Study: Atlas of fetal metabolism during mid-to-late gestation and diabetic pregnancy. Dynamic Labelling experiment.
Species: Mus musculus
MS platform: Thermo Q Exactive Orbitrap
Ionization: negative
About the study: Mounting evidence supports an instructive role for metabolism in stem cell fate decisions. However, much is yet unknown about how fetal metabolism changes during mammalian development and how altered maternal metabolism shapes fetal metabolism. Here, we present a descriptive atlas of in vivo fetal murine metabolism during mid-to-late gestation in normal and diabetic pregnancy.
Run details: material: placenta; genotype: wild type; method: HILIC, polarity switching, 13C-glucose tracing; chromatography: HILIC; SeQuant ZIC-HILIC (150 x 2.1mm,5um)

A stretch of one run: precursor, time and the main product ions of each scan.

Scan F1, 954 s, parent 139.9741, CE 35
#mass,rel_int
95.984,1.00
60.992,0.28
91.185,0.24
132.489,0.15
109.697,0.15
113.048,0.15
58.271,0.14
69.745,0.14
59.820,0.14
54.356,0.12

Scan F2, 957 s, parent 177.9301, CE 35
#mass,rel_int
95.985,1.00
68.911,0.81
60.061,0.69

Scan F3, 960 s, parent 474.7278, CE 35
#mass,rel_int
236.860,1.00
374.772,0.11
254.871,0.09
236.836,0.03

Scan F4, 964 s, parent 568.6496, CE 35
#mass,rel_int
236.861,1.00
374.773,0.25
254.871,0.05
392.782,0.04
236.836,0.03

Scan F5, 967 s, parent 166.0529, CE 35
#mass,rel_int
166.053,1.00
79.956,0.34
80.964,0.03

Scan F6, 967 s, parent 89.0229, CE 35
#mass,rel_int
89.023,1.00
73.010,0.04
87.008,0.04
64.992,0.03

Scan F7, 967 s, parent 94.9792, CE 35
#mass,rel_int
76.969,1.00
94.979,0.60

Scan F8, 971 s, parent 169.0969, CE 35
#mass,rel_int
169.097,1.00
125.096,0.09
71.012,0.04
140.071,0.04
95.948,0.03
139.902,0.03
81.890,0.03

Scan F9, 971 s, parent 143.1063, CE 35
#mass,rel_int
143.106,1.00
99.044,0.05
61.961,0.03
98.936,0.03
57.085,0.02

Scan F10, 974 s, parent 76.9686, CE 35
#mass,rel_int
76.969,1.00
59.966,0.01

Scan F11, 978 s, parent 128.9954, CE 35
#mass,rel_int
128.996,1.00
58.993,0.78
68.994,0.58
85.028,0.08

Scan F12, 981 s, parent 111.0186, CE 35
#mass,rel_int
111.018,1.00
106.491,0.19
72.293,0.18
84.209,0.17
